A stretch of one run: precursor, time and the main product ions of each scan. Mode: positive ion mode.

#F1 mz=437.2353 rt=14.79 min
115.056=13
133.159=10
181.163=10
212.090=10
214.179=12
263.090=10
275.111=10
301.054=10
324.169=10
381.163=10
389.207=10
393.198=9
435.317=16
437.235=100

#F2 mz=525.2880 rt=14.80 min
148.983=8
172.099=7
181.125=8
218.007=7
246.828=8
257.143=9
329.232=7
346.782=8
357.158=8
386.971=8
450.933=7
495.821=8
522.594=8
525.287=100

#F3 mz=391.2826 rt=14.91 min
141.067=42
141.093=43
144.041=41
149.023=100
150.026=40
161.094=37
184.890=51
207.108=41
254.099=46
311.174=38
347.289=42
351.206=40
389.239=49
389.332=90

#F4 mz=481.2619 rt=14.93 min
135.118=7
137.131=8
158.090=7
172.098=7
196.110=7
203.057=7
224.113=8
226.066=7
249.113=7
254.098=7
313.190=9
349.153=7
437.327=9
481.261=100

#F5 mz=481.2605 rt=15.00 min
142.943=7
172.115=7
191.993=6
240.881=7
248.938=7
257.200=7
284.810=9
312.329=8
346.243=9
371.193=7
420.495=8
422.049=7
435.280=8
481.261=100

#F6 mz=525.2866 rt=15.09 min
101.068=6
135.041=6
140.105=7
172.100=7
184.890=28
190.903=7
252.877=12
293.977=6
321.865=7
346.785=13
522.606=6
523.269=10
523.609=10
525.289=100

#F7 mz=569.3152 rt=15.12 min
120.988=10
137.010=11
158.965=19
160.910=10
184.887=21
198.069=10
226.955=11
284.815=19
301.145=9
365.224=10
408.773=11
544.919=9
566.624=12
569.316=100

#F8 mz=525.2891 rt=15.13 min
116.071=8
159.973=11
161.119=10
184.889=19
186.119=10
189.168=8
190.898=10
218.090=9
224.882=8
275.320=10
325.804=9
346.780=12
460.171=10
525.288=100

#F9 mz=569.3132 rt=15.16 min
119.085=12
139.089=10
193.055=12
285.109=11
299.198=10
345.124=10
345.807=9
359.250=10
361.269=10
399.280=11
441.282=9
501.135=9
567.302=12
569.316=100

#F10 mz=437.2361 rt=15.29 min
184.888=22
185.890=9
214.156=9
236.147=10
240.081=10
252.873=9
291.318=9
311.073=10
311.873=9
391.273=10
394.409=9
399.224=10
434.369=10
437.237=100

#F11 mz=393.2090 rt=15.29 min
116.981=11
148.138=10
149.024=23
150.029=10
172.096=20
173.011=10
184.889=37
184.979=10
189.008=10
227.794=12
240.801=10
346.284=11
391.399=13
393.208=100

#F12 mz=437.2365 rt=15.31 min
126.966=8
145.016=8
161.048=10
179.146=8
184.887=26
215.178=9
253.066=8
255.895=8
267.084=11
303.121=9
318.284=11
347.802=9
395.349=9
437.236=100

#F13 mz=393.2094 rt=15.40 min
131.000=13
149.021=22
158.990=11
173.005=11
174.993=10
179.034=11
184.895=33
184.979=11
185.009=11
230.116=11
256.184=11
312.112=11
373.180=19
393.207=100

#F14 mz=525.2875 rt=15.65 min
129.070=7
172.095=7
219.165=8
231.091=7
249.110=9
252.873=10
285.008=7
285.233=7
302.134=8
365.907=7
377.766=10
473.362=8
497.789=9
525.289=100

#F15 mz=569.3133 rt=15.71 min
172.102=12
199.094=11
229.146=13
254.954=14
269.313=14
274.917=11
283.015=12
285.025=12
286.870=15
289.854=11
292.262=11
352.876=14
488.053=11
569.315=100

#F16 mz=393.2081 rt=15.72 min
80.896=13
149.020=12
163.906=15
168.060=12
172.099=13
194.083=12
234.844=14
257.044=11
285.021=14
285.051=11
291.121=14
291.158=11
364.843=12
393.212=100

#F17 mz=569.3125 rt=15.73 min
131.088=12
158.966=12
162.908=9
179.899=12
184.885=19
201.101=10
235.936=11
300.881=11
339.771=10
387.037=12
432.865=9
438.284=12
503.527=10
569.313=100

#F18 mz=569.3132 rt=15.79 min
119.877=10
136.081=12
147.005=10
158.958=18
172.091=15
233.123=11
240.079=9
297.036=9
305.002=9
361.985=10
369.173=9
460.225=11
558.744=10
569.313=100

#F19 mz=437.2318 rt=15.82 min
84.084=7
128.958=6
130.085=8
133.053=10
137.103=9
149.984=6
171.029=8
184.892=6
229.070=9
297.241=7
328.881=7
353.014=8
407.435=7
437.236=100

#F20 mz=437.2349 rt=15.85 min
130.089=9
202.053=9
223.884=8
240.982=8
251.929=8
272.877=8
317.920=9
322.871=10
325.175=10
328.957=9
344.790=9
368.024=8
371.817=10
437.235=100

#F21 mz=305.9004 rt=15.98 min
164.874=22
170.865=22
172.863=44
179.870=31
190.871=38
199.943=18
202.872=27
208.881=63
216.867=23
218.863=26
219.884=32
225.892=27
226.894=100
282.884=23

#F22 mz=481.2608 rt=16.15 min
172.094=12
197.131=12
214.917=18
230.887=18
234.885=11
246.860=12
248.898=14
264.872=15
271.072=13
289.874=11
315.066=13
402.902=12
415.787=11
481.261=100

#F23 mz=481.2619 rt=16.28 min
156.889=22
188.921=13
202.898=22
214.919=18
232.928=16
244.125=14
248.899=13
266.910=26
271.072=15
357.033=15
368.986=13
445.269=16
458.691=16
481.261=100

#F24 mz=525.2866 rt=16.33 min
129.100=16
141.107=21
159.096=15
164.089=15
186.924=18
192.074=15
214.924=18
230.890=27
232.926=19
248.896=20
435.706=18
461.166=19
515.356=15
525.285=100

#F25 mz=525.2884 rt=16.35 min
59.995=15
87.993=15
110.072=16
130.048=27
147.043=16
214.916=21
217.115=28
250.937=20
380.223=15
384.838=15
441.134=15
457.201=16
480.859=17
525.284=100

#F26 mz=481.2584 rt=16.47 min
129.101=20
157.104=20
174.902=16
201.118=20
217.098=17
228.905=18
271.074=20
282.878=17
354.218=30
387.651=17
388.187=16
402.897=16
476.402=16
481.261=100

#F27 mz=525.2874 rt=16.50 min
127.093=13
129.101=38
155.093=13
197.124=13
204.888=13
266.213=14
272.155=13
287.759=13
339.089=14
399.160=14
459.140=17
467.206=13
487.048=13
525.285=100

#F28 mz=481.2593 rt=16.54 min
110.073=19
112.086=20
120.078=20
155.078=15
156.078=17
178.133=17
253.063=29
275.197=16
327.275=15
333.897=15
337.407=15
399.759=15
430.333=18
481.258=100

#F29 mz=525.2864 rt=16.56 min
110.071=23
166.097=13
184.204=13
197.124=15
255.141=16
312.164=21
317.150=14
320.927=13
336.364=17
412.196=13
460.660=14
480.773=16
493.275=17
525.288=100

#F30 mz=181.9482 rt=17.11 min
95.976=14
97.969=100
100.932=11
111.989=8
113.962=8
115.067=7
119.017=6
131.975=6
136.072=6
141.959=20
142.967=6
146.978=6
160.001=6
166.000=6

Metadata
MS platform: maXis
Run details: run type: blank
Project: Cave Bacteria Metabolic Profiling
Keywords: Cave Bacteria
